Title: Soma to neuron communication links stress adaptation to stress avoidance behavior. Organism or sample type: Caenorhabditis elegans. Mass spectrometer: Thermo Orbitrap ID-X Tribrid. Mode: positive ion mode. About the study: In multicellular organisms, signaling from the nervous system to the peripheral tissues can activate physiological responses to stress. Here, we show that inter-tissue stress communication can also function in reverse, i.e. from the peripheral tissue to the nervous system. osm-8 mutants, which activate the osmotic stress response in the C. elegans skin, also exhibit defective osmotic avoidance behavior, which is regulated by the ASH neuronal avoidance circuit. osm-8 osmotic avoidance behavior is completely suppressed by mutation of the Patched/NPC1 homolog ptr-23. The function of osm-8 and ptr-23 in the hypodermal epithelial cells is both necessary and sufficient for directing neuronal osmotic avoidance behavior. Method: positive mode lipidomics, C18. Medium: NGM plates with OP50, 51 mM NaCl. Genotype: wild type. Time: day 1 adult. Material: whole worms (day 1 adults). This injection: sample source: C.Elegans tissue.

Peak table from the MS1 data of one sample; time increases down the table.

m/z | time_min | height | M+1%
961.826 | 20.00 | 2.3e5 | -
844.727 | 20.00 | 2.0e5 | -
394.280 | 20.00 | 1.9e5 | -
733.681 | 20.02 | 2.4e6 | -
690.675 | 20.02 | 2.4e6 | 42
748.719 | 20.02 | 1.2e6 | -
705.686 | 20.02 | 6.6e5 | 35
669.615 | 20.02 | 3.6e5 | -
718.706 | 20.02 | 3.6e5 | -
416.300 | 20.02 | 3.3e5 | -
721.725 | 20.02 | 2.8e5 | -
432.332 | 20.02 | 2.7e5 | -
483.408 | 20.02 | 2.4e5 | -
760.754 | 20.05 | 7.7e5 | 56
680.691 | 20.05 | 4.6e5 | 47
870.743 | 20.05 | 3.5e5 | -
824.733 | 20.05 | 3.4e5 | -
845.662 | 20.05 | 2.4e5 | -
430.280 | 20.05 | 2.0e5 | -
1012.832 | 20.07 | 1.2e6 | -
944.826 | 20.07 | 1.1e6 | 71
960.858 | 20.07 | 8.3e5 | 73
940.796 | 20.07 | 6.6e5 | -
983.782 | 20.07 | 6.3e5 | -
434.311 | 20.07 | 2.3e5 | -
1019.822 | 20.07 | 2.1e5 | -
916.795 | 20.10 | 1.9e6 | -
974.816 | 20.10 | 7.9e5 | 67
1024.830 | 20.10 | 6.6e5 | 77
1027.851 | 20.10 | 5.6e5 | -
986.873 | 20.10 | 5.5e5 | 84
996.800 | 20.10 | 4.2e5 | 60
1125.949 | 20.10 | 3.7e5 | -
450.306 | 20.10 | 3.5e5 | -
871.677 | 20.10 | 2.3e5 | -
887.753 | 20.10 | 2.3e5 | -
518.332 | 20.10 | 2.2e5 | -
719.702 | 20.12 | 2.2e6 | 57
726.660 | 20.12 | 1.6e6 | 46
788.748 | 20.12 | 1.5e6 | 55
746.702 | 20.12 | 8.3e5 | -
954.812 | 20.12 | 5.2e5 | 72
803.768 | 20.12 | 4.8e5 | -
938.780 | 20.12 | 4.5e5 | -
909.693 | 20.12 | 3.7e5 | 61
464.321 | 20.12 | 2.4e5 | -
393.291 | 20.12 | 2.3e5 | -
430.316 | 20.12 | 2.3e5 | -
897.693 | 20.12 | 1.9e5 | -
822.754 | 20.15 | 2.0e6 | 63
654.639 | 20.15 | 1.8e6 | -
724.717 | 20.15 | 1.6e6 | 55
781.711 | 20.15 | 1.5e6 | 28
666.639 | 20.15 | 1.4e6 | 58
637.613 | 20.15 | 1.3e6 | -
738.733 | 20.15 | 8.6e5 | -
649.612 | 20.15 | 5.8e5 | -
859.678 | 20.15 | 3.1e5 | 68
1082.927 | 20.15 | 1.9e5 | -
920.826 | 20.17 | 2.5e6 | 56
894.810 | 20.17 | 1.3e6 | 61
722.738 | 20.17 | 9.7e5 | -
989.835 | 20.17 | 8.6e5 | -
988.832 | 20.17 | 8.5e5 | -
994.818 | 20.17 | 7.2e5 | 76
974.873 | 20.17 | 6.8e5 | 63
899.789 | 20.17 | 6.7e5 | -
948.857 | 20.17 | 6.0e5 | 83
884.757 | 20.17 | 5.6e5 | -
446.311 | 20.17 | 4.2e5 | -
838.749 | 20.17 | 3.6e5 | -
923.709 | 20.17 | 3.5e5 | -
1095.939 | 20.17 | 2.9e5 | 80
732.723 | 20.20 | 2.1e6 | 39
930.810 | 20.20 | 1.9e6 | 65
493.408 | 20.20 | 6.7e5 | -
1000.888 | 20.20 | 5.3e5 | 69
795.647 | 20.20 | 5.0e5 | 46
959.845 | 20.20 | 3.9e5 | -
464.373 | 20.20 | 3.6e5 | -
1099.934 | 20.20 | 3.0e5 | -
935.710 | 20.20 | 2.8e5 | -
1014.904 | 20.20 | 2.3e5 | -
444.295 | 20.20 | 2.3e5 | -
950.817 | 20.22 | 2.4e6 | 77
1000.832 | 20.22 | 7.9e5 | 85
1012.830 | 20.22 | 6.8e5 | -
432.295 | 20.22 | 5.2e5 | -
885.693 | 20.22 | 4.8e5 | 86
922.773 | 20.22 | 4.8e5 | -
474.342 | 20.22 | 2.5e5 | -
745.689 | 20.22 | 2.3e5 | -
821.662 | 20.22 | 2.2e5 | -
972.800 | 20.25 | 2.0e6 | 63
886.784 | 20.25 | 1.4e6 | 65
810.754 | 20.25 | 1.1e6 | -
1014.848 | 20.25 | 9.5e5 | 78
997.837 | 20.25 | 5.8e5 | -
1028.864 | 20.25 | 5.3e5 | 71
730.707 | 20.25 | 3.9e5 | -
1012.888 | 20.25 | 2.3e5 | -
546.363 | 20.25 | 2.1e5 | -
880.793 | 20.27 | 5.5e5 | -
406.280 | 20.27 | 3.7e5 | -
418.280 | 20.27 | 3.7e5 | -
912.801 | 20.30 | 2.5e6 | 75
970.785 | 20.30 | 1.7e6 | -
946.842 | 20.30 | 1.2e6 | 71
736.718 | 20.30 | 1.1e6 | 47
736.753 | 20.30 | 9.4e5 | 47
872.760 | 20.30 | 8.6e5 | -
776.749 | 20.30 | 8.5e5 | 63
666.675 | 20.30 | 7.7e5 | -
722.684 | 20.30 | 6.9e5 | -
909.829 | 20.30 | 5.7e5 | -
734.702 | 20.30 | 4.7e5 | -
685.610 | 20.30 | 4.6e5 | -
783.647 | 20.30 | 4.0e5 | 67
751.772 | 20.30 | 4.0e5 | -
694.708 | 20.30 | 3.9e5 | -
847.677 | 20.30 | 3.3e5 | -
875.752 | 20.30 | 3.0e5 | -
492.404 | 20.33 | 2.0e6 | -
925.804 | 20.33 | 1.1e6 | -
988.888 | 20.33 | 6.0e5 | 76
809.662 | 20.33 | 5.2e5 | -
977.892 | 20.33 | 2.7e5 | 58
1071.939 | 20.33 | 2.6e5 | -
1008.834 | 20.33 | 2.2e5 | -
400.269 | 20.33 | 1.9e5 | -
984.800 | 20.35 | 1.9e6 | 82
936.792 | 20.35 | 1.5e6 | -
824.770 | 20.35 | 1.2e6 | 53
1026.847 | 20.35 | 9.4e5 | -
943.814 | 20.35 | 3.7e5 | -
256.263 | 20.35 | 3.3e5 | -
506.332 | 20.35 | 2.7e5 | -
336.202 | 20.35 | 2.0e5 | -
911.709 | 20.38 | 5.0e5 | -
490.337 | 20.38 | 2.9e5 | -
1011.852 | 20.38 | 2.9e5 | -
488.322 | 20.38 | 2.4e5 | -
934.841 | 20.40 | 1.8e6 | 57
906.811 | 20.40 | 7.8e5 | -
1443.326 | 20.40 | 6.3e5 | 99
962.871 | 20.40 | 5.4e5 | 69
797.662 | 20.40 | 3.5e5 | 67
765.577 | 20.40 | 3.4e5 | -
771.646 | 20.40 | 2.4e5 | -
861.694 | 20.40 | 2.1e5 | -
394.280 | 20.40 | 1.9e5 | -
720.722 | 20.43 | 2.5e6 | 51
668.655 | 20.43 | 2.2e6 | -
738.733 | 20.43 | 1.9e6 | 56
996.834 | 20.43 | 1.9e6 | 76
748.717 | 20.43 | 1.8e6 | 50
718.707 | 20.43 | 1.1e6 | 51
1097.955 | 20.43 | 9.3e5 | 77
1083.940 | 20.43 | 7.5e5 | -
733.721 | 20.43 | 6.7e5 | -
873.694 | 20.43 | 5.5e5 | -
779.792 | 20.43 | 2.5e5 | -
1111.970 | 20.43 | 2.2e5 | -
835.677 | 20.43 | 2.0e5 | -
804.779 | 20.45 | 2.5e6 | 63
927.819 | 20.45 | 1.8e6 | -
1004.863 | 20.45 | 1.8e6 | 84
1002.848 | 20.45 | 8.7e5 | 90
976.886 | 20.45 | 3.4e5 | -
420.295 | 20.45 | 2.2e5 | -
880.793 | 20.45 | 1.9e5 | -
527.434 | 20.45 | 1.9e5 | -
1016.864 | 20.48 | 1.0e6 | 81
746.702 | 20.48 | 6.8e5 | -
1099.969 | 20.48 | 5.5e5 | -
1002.904 | 20.48 | 4.6e5 | 61
1086.958 | 20.48 | 4.0e5 | -
460.327 | 20.48 | 3.3e5 | -
416.264 | 20.48 | 2.6e5 | -
488.358 | 20.48 | 2.3e5 | -
974.817 | 20.50 | 1.2e6 | 62
810.745 | 20.50 | 7.2e5 | -
986.816 | 20.50 | 7.0e5 | 74
1030.878 | 20.50 | 5.1e5 | -
922.839 | 20.50 | 4.8e5 | -
887.709 | 20.50 | 3.2e5 | -
1016.920 | 20.50 | 2.2e5 | -
522.327 | 20.50 | 2.1e5 | -
734.738 | 20.53 | 1.7e6 | 56
689.680 | 20.53 | 1.4e6 | -
752.748 | 20.53 | 1.4e6 | 65
682.671 | 20.53 | 1.1e6 | -
683.674 | 20.53 | 8.8e5 | -
732.722 | 20.53 | 8.5e5 | -
644.494 | 20.53 | 2.7e5 | -
482.405 | 20.55 | 6.2e5 | -
665.644 | 20.55 | 5.7e5 | -
750.769 | 20.55 | 5.2e5 | -
823.679 | 20.55 | 3.9e5 | 66
764.785 | 20.55 | 3.1e5 | -
